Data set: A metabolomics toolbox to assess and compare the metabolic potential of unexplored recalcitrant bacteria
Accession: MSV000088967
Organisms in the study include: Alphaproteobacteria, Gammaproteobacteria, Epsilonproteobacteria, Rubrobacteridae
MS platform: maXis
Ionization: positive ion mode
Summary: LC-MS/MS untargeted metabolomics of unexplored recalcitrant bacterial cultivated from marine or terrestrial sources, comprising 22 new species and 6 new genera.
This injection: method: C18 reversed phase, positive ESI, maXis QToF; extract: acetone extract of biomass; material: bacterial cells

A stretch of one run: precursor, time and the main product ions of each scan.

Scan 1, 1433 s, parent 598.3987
89.060 7
133.086 6
166.091 6
188.102 6
598.398 999

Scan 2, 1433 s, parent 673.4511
227.201 29
309.279 16
673.451 999

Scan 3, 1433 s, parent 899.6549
257.080 9
899.652 999

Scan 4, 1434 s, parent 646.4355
646.434 999

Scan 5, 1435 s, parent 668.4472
598.399 22
598.899 19
668.448 999

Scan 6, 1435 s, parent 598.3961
597.388 7
598.398 999

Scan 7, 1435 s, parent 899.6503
257.080 11
831.562 11
899.654 999

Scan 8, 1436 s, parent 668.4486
307.264 16
598.398 23
598.902 18
668.448 999

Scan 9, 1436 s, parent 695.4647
227.201 23
695.464 999

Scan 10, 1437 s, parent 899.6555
257.080 12
493.339 10
831.557 17
833.637 10
899.653 999

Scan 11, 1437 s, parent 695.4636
227.201 21
309.281 18
695.464 999

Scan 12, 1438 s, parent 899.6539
257.079 12
831.560 40
832.561 18
899.652 999

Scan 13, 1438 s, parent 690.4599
227.201 51
690.460 999

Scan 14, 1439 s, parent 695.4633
227.201 29
309.279 19
695.463 999

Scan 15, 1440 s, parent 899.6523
257.079 8
831.558 31
832.562 20
899.652 999

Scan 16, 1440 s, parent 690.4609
227.200 17
307.263 24
690.462 999

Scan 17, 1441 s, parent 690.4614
227.201 15
307.265 18
690.462 999

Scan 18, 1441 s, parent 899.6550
257.079 13
831.562 19
832.566 11
833.635 8
899.655 999

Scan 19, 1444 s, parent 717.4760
166.975 47
227.203 23
715.551 24
717.477 999

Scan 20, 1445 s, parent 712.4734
227.201 69
309.280 35
712.474 999

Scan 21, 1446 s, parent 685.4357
683.434 18
685.435 999

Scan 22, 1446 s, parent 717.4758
166.975 47
227.202 22
717.477 999

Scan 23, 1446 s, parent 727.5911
137.069 272
138.072 14
445.342 12
613.516 79
614.520 32
615.521 11
685.436 265
686.440 140
687.442 29
710.569 12
725.965 14
727.596 999

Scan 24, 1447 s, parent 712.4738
712.474 999

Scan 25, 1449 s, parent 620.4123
619.441 70
619.490 107
620.411 999
620.495 42

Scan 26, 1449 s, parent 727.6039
137.069 268
613.517 76
614.519 36
685.436 652
686.439 355
687.442 74
727.596 999

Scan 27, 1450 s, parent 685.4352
620.410 5
685.435 999

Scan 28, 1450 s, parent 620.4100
619.440 50
619.492 40
620.411 999
620.492 16

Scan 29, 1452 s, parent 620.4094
619.438 44
619.491 12
620.410 999

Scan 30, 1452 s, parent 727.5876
137.069 263
138.072 10
445.341 16
613.515 72
614.520 31
685.435 141
686.438 77
687.440 11
709.586 12
710.573 10
727.595 999

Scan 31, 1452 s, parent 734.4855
734.487 999

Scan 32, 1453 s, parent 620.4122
115.086 10
620.412 999

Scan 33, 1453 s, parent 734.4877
227.202 41
307.263 31
734.488 999

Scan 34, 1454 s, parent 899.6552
257.080 26
899.654 999

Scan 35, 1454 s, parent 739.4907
737.476 34
739.490 999

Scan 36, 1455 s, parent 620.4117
619.442 31
620.411 999

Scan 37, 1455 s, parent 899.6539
257.078 19
899.653 999

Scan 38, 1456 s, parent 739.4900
738.478 50
739.490 999

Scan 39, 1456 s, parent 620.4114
89.060 8
620.412 999

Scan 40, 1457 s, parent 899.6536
257.079 21
899.652 999

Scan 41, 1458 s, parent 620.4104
619.443 34
619.908 8
619.948 18
620.411 999

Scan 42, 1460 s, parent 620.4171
619.442 25
620.412 999
620.914 676

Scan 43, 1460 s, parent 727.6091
137.069 999
445.340 56
613.518 356
614.520 116
709.588 55
710.569 60

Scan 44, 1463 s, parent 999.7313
999.731 999

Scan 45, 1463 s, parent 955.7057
467.321 52
749.577 105
750.582 62
955.706 999

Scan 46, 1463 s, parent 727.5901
137.069 250
138.071 13
445.340 14
613.517 75
614.519 29
615.526 8
709.581 9
710.577 10
727.597 999

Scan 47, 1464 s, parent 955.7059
467.325 19
749.579 51
750.581 36
955.706 999

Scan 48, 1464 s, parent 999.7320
999.733 999

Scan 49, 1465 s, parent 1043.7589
1043.759 999

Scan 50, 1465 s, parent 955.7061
467.321 10
749.577 34
750.580 25
751.584 11
955.705 999

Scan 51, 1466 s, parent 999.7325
999.730 999

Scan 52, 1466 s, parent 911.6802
911.678 999

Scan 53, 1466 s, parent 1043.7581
1043.757 999

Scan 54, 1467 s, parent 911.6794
911.680 999

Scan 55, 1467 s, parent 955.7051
467.319 16
749.579 50
750.583 23
955.705 999

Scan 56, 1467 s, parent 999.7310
999.731 999

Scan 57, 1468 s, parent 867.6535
867.654 999

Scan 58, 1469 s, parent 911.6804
911.680 999

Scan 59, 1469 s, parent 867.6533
867.654 999

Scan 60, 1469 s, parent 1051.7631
771.526 29
1051.764 999

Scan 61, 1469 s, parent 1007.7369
1007.738 999

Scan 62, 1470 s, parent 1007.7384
1007.738 999

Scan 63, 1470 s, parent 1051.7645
769.510 11
770.512 10
771.523 18
1051.764 999
